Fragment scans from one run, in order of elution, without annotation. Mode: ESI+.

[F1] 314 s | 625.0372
m/z = 623.032, 622.029, 540.006, 477.990
INTENSITY = 18, 100, 12, 4

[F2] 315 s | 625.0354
m/z = 623.032, 622.029, 540.006, 477.989
INTENSITY = 17, 100, 12, 5

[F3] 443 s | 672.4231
m/z = 672.424, 533.383, 185.077, 184.074
INTENSITY = 12, 21, 6, 100

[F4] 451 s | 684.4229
m/z = 684.423, 682.402, 640.363, 639.363, 542.391, 541.385, 519.405, 184.074, 164.009, 120.965
INTENSITY = 8, 21, 6, 21, 11, 31, 5, 100, 19, 4

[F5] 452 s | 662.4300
m/z = 521.409, 520.408, 519.404, 261.221, 259.192, 241.180, 228.196, 167.144, 149.132
INTENSITY = 7, 32, 100, 5, 4, 11, 5, 8, 10

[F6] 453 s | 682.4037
m/z = 682.405, 680.454, 679.402, 640.367, 639.355, 542.391, 541.386, 521.420, 519.408, 362.136, 335.187, 277.140, 185.077, 184.073, 181.122, 164.008, 120.965, 104.106
INTENSITY = 21, 12, 6, 14, 14, 20, 46, 7, 7, 5, 5, 6, 10, 100, 6, 17, 10, 5

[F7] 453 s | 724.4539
m/z = 724.455, 667.392, 666.381, 665.380, 543.391, 542.392, 541.387, 520.413, 519.408, 387.156, 185.076, 184.073, 146.981, 95.083, 86.097
INTENSITY = 57, 5, 28, 59, 7, 42, 100, 6, 15, 5, 5, 36, 30, 4, 7

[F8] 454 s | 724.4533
m/z = 724.450, 689.462, 688.453, 666.385, 665.381, 542.388, 541.386, 519.406, 463.231, 387.152, 186.077, 184.074, 146.982, 125.000, 86.097
INTENSITY = 41, 4, 7, 24, 42, 30, 100, 7, 4, 4, 4, 93, 31, 5, 8

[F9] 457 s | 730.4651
m/z = 730.463, 728.461, 727.460, 185.076, 184.073, 124.999
INTENSITY = 9, 10, 16, 7, 100, 5

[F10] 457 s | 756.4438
m/z = 756.446, 617.430, 616.428, 615.427, 599.421, 598.424, 597.415, 355.211, 337.201, 336.264, 335.259, 281.176, 264.168, 263.164, 235.169, 217.160, 189.165, 184.074, 165.089, 135.115, 123.044
INTENSITY = 12, 7, 35, 81, 5, 17, 42, 4, 27, 8, 32, 11, 21, 100, 16, 15, 11, 46, 4, 4, 8

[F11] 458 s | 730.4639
m/z = 730.469, 728.464, 727.461, 185.075, 184.073
INTENSITY = 6, 21, 49, 10, 100

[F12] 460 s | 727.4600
m/z = 727.459, 500.324, 467.376, 184.073
INTENSITY = 100, 2, 3, 14

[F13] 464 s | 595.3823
m/z = 595.382, 262.924, 145.098
INTENSITY = 100, 2, 1

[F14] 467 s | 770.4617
m/z = 770.461, 753.452, 752.453, 709.514, 631.447, 630.447, 629.440, 613.439, 612.434, 611.432, 351.219, 336.260, 335.258, 320.219, 295.187, 278.183, 277.180, 249.185, 231.174, 203.180, 184.073, 137.059
INTENSITY = 11, 5, 8, 4, 4, 16, 29, 9, 33, 81, 11, 6, 17, 6, 7, 19, 100, 15, 8, 5, 49, 19

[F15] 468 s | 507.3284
m/z = 507.331, 423.671, 337.271, 184.078
INTENSITY = 100, 4, 11, 5

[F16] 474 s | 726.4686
m/z = 726.468, 724.457, 668.393, 667.389, 544.402, 543.403, 521.434, 185.073, 184.073, 146.983, 86.097
INTENSITY = 21, 8, 9, 10, 14, 29, 4, 8, 100, 10, 5

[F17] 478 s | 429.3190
m/z = 429.319, 427.222, 312.298, 311.294, 184.073, 158.965, 124.999, 90.974
INTENSITY = 100, 4, 4, 23, 3, 3, 4, 3

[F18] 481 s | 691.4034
m/z = 691.402, 519.292, 513.351, 413.175, 184.073
INTENSITY = 80, 8, 4, 13, 100

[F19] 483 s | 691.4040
m/z = 691.402, 547.437, 519.296, 413.178, 185.078, 184.073, 119.087
INTENSITY = 81, 6, 4, 9, 8, 100, 4

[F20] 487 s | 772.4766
m/z = 772.476, 754.465, 632.461, 631.458, 615.452, 614.452, 613.445, 352.222, 351.216, 337.274, 320.221, 278.183, 277.180, 249.186, 231.173, 185.076, 184.073, 137.059
INTENSITY = 6, 8, 10, 29, 8, 38, 87, 5, 17, 21, 7, 21, 100, 11, 8, 8, 65, 15

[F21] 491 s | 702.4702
m/z = 702.471, 644.396, 643.397, 520.405, 519.405, 185.077, 184.073, 146.982
INTENSITY = 19, 4, 15, 7, 17, 8, 100, 7

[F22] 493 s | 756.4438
m/z = 756.446, 714.402, 713.403, 633.437, 617.440, 616.425, 615.423, 575.503, 185.077, 184.074
INTENSITY = 27, 9, 25, 4, 6, 20, 59, 7, 7, 100

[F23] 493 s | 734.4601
m/z = 734.463, 594.442, 593.444, 576.435, 575.431, 553.386, 355.213, 338.206, 337.203, 324.225, 314.282, 313.276, 306.207, 282.283, 282.174, 281.177, 264.169, 263.165, 236.175, 235.170, 217.158, 189.164, 185.078, 184.073, 165.090, 123.045
INTENSITY = 8, 26, 80, 19, 42, 6, 6, 5, 24, 5, 5, 28, 7, 5, 6, 12, 19, 100, 4, 19, 16, 14, 5, 39, 5, 10

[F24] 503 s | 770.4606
m/z = 770.459, 768.586, 728.416, 727.422, 710.519, 709.517, 647.451, 630.444, 629.440, 195.002, 185.078, 184.074, 146.981, 86.096
INTENSITY = 24, 14, 5, 11, 6, 15, 7, 16, 35, 4, 7, 100, 5, 4

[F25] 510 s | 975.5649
m/z = 975.566, 813.504, 768.587, 698.344, 697.336, 682.354, 681.350, 575.498, 402.261, 306.280
INTENSITY = 100, 1, 1, 2, 3, 2, 3, 1, 1, 3

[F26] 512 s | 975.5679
m/z = 975.565, 973.526, 698.350, 697.338, 682.345, 644.002, 575.500, 354.273, 353.269, 306.281, 253.114
INTENSITY = 100, 1, 1, 3, 2, 8, 2, 1, 5, 4, 1

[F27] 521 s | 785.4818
m/z = 785.481, 603.534, 535.284, 491.262, 185.078, 184.073
INTENSITY = 77, 5, 6, 17, 4, 100

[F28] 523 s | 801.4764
m/z = 801.477, 784.472, 783.467, 756.437, 755.437, 731.432, 715.409, 714.434, 675.399, 674.398, 673.393, 663.373, 634.367, 633.362, 619.347, 578.301, 563.284, 551.279, 550.276, 533.276, 492.265, 491.262, 385.183, 371.167, 315.106, 301.089, 185.075, 184.073
INTENSITY = 71, 15, 36, 28, 50, 8, 19, 14, 14, 26, 17, 9, 7, 16, 13, 7, 24, 11, 17, 8, 10, 34, 8, 7, 7, 7, 8, 100

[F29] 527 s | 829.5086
m/z = 829.505, 774.579, 651.585, 649.443, 185.076, 184.073
INTENSITY = 38, 5, 4, 4, 4, 100

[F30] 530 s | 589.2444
m/z = 589.245, 587.554, 558.022, 533.251, 532.251, 531.240, 530.223, 529.226, 515.245, 489.358, 487.242, 486.230, 485.233, 483.224, 473.238, 472.224, 471.223
INTENSITY = 100, 2, 4, 2, 8, 10, 10, 15, 2, 2, 4, 4, 4, 2, 2, 3, 2

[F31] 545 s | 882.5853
m/z = 882.577, 833.557, 832.545, 816.519, 811.595, 810.621, 627.529, 605.560, 283.022, 185.077, 184.073
INTENSITY = 15, 4, 11, 5, 4, 5, 6, 7, 16, 5, 100

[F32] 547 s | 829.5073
m/z = 829.507, 812.501, 811.497, 784.471, 783.471, 743.435, 742.465, 719.438, 703.432, 702.429, 701.430, 691.403, 663.402, 662.397, 661.394, 647.373, 592.315, 591.315, 579.312, 578.307, 572.431, 520.295, 519.293, 385.183, 315.103, 301.088, 184.074, 146.982
INTENSITY = 94, 29, 41, 11, 15, 20, 9, 9, 23, 50, 11, 15, 13, 25, 20, 11, 10, 24, 11, 32, 11, 16, 44, 14, 9, 9, 100, 9

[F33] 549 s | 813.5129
m/z = 813.512, 811.594, 810.595, 751.523, 627.532, 535.286, 519.294, 185.077, 184.074, 146.982
INTENSITY = 63, 5, 7, 5, 5, 6, 6, 6, 100, 9

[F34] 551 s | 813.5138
m/z = 813.513, 811.603, 810.599, 751.525, 627.533, 519.295, 185.076, 184.074, 146.982
INTENSITY = 47, 6, 10, 6, 7, 4, 6, 100, 11

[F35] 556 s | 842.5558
m/z = 842.550, 793.522, 792.512, 784.578, 703.542, 702.536, 701.537, 669.507, 657.583, 656.570, 655.568, 652.500, 651.501, 602.451, 601.448, 372.259, 371.260, 337.274, 315.230, 283.190, 265.182, 249.185, 237.187, 209.189, 185.075, 184.073, 146.982, 101.095
INTENSITY = 7, 5, 9, 6, 4, 26, 43, 5, 13, 6, 13, 17, 21, 15, 30, 4, 15, 5, 7, 6, 7, 5, 5, 6, 9, 100, 5, 19

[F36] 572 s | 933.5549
m/z = 933.555, 931.534, 811.585, 810.597, 794.602, 784.590, 769.589, 682.343, 681.349, 655.337, 609.454, 597.411, 333.249, 324.997, 305.981, 303.983, 289.981, 184.073, 146.981, 86.095
INTENSITY = 100, 3, 3, 6, 3, 2, 2, 3, 3, 3, 2, 2, 2, 3, 3, 2, 2, 3, 3, 2

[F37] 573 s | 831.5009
m/z = 774.583, 693.512, 650.587, 572.476, 571.473, 315.233, 314.275, 313.274, 259.205, 241.195, 185.076, 184.074
INTENSITY = 6, 4, 5, 16, 48, 13, 6, 24, 9, 6, 6, 100

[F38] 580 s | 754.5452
m/z = 754.545, 615.498, 599.509, 574.481, 184.073
INTENSITY = 100, 2, 1, 1, 9

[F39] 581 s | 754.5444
m/z = 754.544, 715.427, 617.455, 615.504, 595.474, 574.480, 184.073, 164.008
INTENSITY = 100, 1, 2, 1, 1, 1, 5, 2

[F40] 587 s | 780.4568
m/z = 780.457, 762.497, 725.511, 723.489, 621.487, 601.520, 599.505, 579.527, 502.231, 437.207, 391.321, 185.077, 184.074, 164.009, 146.982
INTENSITY = 30, 5, 9, 4, 5, 10, 6, 6, 5, 5, 11, 5, 100, 7, 21

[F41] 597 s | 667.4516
m/z = 665.454, 665.400, 541.349, 389.134, 358.110, 357.104, 339.100, 329.113, 313.299, 312.301, 311.296, 311.102, 283.263
INTENSITY = 5, 4, 5, 17, 5, 13, 6, 33, 5, 15, 100, 7, 8

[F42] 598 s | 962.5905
m/z = 962.588, 959.580, 802.535, 801.529, 800.516, 799.528, 742.451, 741.446, 683.357, 682.344, 681.346, 617.451, 588.551, 184.073, 146.980, 86.096
INTENSITY = 100, 3, 3, 4, 14, 3, 2, 6, 4, 2, 9, 4, 2, 3, 6, 3

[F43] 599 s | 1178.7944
m/z = 802.527, 801.525, 800.520, 779.540, 778.539, 742.452, 741.447, 618.461, 617.457, 185.077, 184.073, 146.982
INTENSITY = 6, 23, 51, 16, 30, 7, 16, 7, 13, 7, 100, 8

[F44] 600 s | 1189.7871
m/z = 811.610, 810.599, 802.528, 801.523, 800.520, 743.454, 742.449, 741.450, 618.458, 617.455, 595.469, 184.074, 146.982, 86.097
INTENSITY = 4, 6, 10, 45, 100, 4, 14, 28, 8, 25, 5, 11, 18, 4

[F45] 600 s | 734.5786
m/z = 692.432, 691.436, 597.480, 596.478, 595.470, 594.458, 593.455, 592.501, 591.563, 591.498, 590.491, 573.497, 572.519, 572.479, 571.471, 555.521, 554.516, 313.273, 300.297, 282.279, 264.271, 261.221, 185.074, 184.073, 164.007, 147.119, 135.115, 120.966
INTENSITY = 7, 23, 7, 24, 75, 17, 38, 8, 15, 46, 13, 13, 11, 15, 20, 12, 30, 10, 21, 22, 11, 14, 8, 100, 41, 8, 7, 18

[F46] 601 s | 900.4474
m/z = 900.446, 800.515, 307.982, 306.983, 305.981, 303.987, 289.990, 146.982, 104.108
INTENSITY = 57, 4, 7, 17, 100, 5, 5, 4, 7

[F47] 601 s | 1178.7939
m/z = 810.599, 802.525, 801.525, 800.520, 780.544, 779.541, 778.539, 742.452, 741.442, 618.458, 617.456, 185.076, 184.074, 146.981
INTENSITY = 4, 5, 21, 39, 4, 15, 28, 7, 15, 6, 13, 4, 100, 9

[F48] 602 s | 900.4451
m/z = 900.447, 307.984, 306.981, 305.981, 303.986, 146.982, 104.106
INTENSITY = 39, 4, 18, 100, 5, 4, 7

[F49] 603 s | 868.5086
m/z = 868.505, 811.602, 810.597, 802.539, 801.522, 800.523, 742.451, 741.448, 683.591, 618.458, 617.454, 606.551, 605.550, 598.495, 597.486, 596.475, 595.474, 305.983, 283.017, 184.074, 146.982, 86.098
INTENSITY = 4, 6, 11, 9, 47, 100, 22, 45, 4, 24, 45, 7, 10, 5, 7, 6, 6, 7, 8, 14, 28, 8

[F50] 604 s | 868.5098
m/z = 865.585, 811.604, 810.592, 802.529, 801.522, 800.519, 752.531, 751.516, 742.461, 741.450, 627.536, 618.460, 617.453, 609.441, 606.551, 605.550, 598.493, 597.485, 596.471, 595.469, 500.315, 463.224, 283.021, 208.000, 184.074, 146.982, 123.042, 95.086
INTENSITY = 4, 15, 12, 18, 54, 100, 6, 6, 16, 35, 6, 27, 41, 4, 5, 10, 7, 4, 4, 6, 5, 4, 11, 7, 25, 42, 5, 6

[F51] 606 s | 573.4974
m/z = 573.496, 571.474, 571.415, 295.150, 269.138, 249.105, 239.088, 235.130, 195.099, 181.084, 165.053, 140.070, 123.042
INTENSITY = 100, 3, 1, 1, 1, 1, 2, 1, 1, 2, 2, 1, 2

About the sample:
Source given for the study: food metagenome
Acquired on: maXis
Preparation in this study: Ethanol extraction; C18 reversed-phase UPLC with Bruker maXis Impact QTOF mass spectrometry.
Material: food
Method: C18 RP-UPLC, Bruker maXis Impact QTOF
Extract: ethanol
Study: ONR - Human Diet - QTOF
Accession: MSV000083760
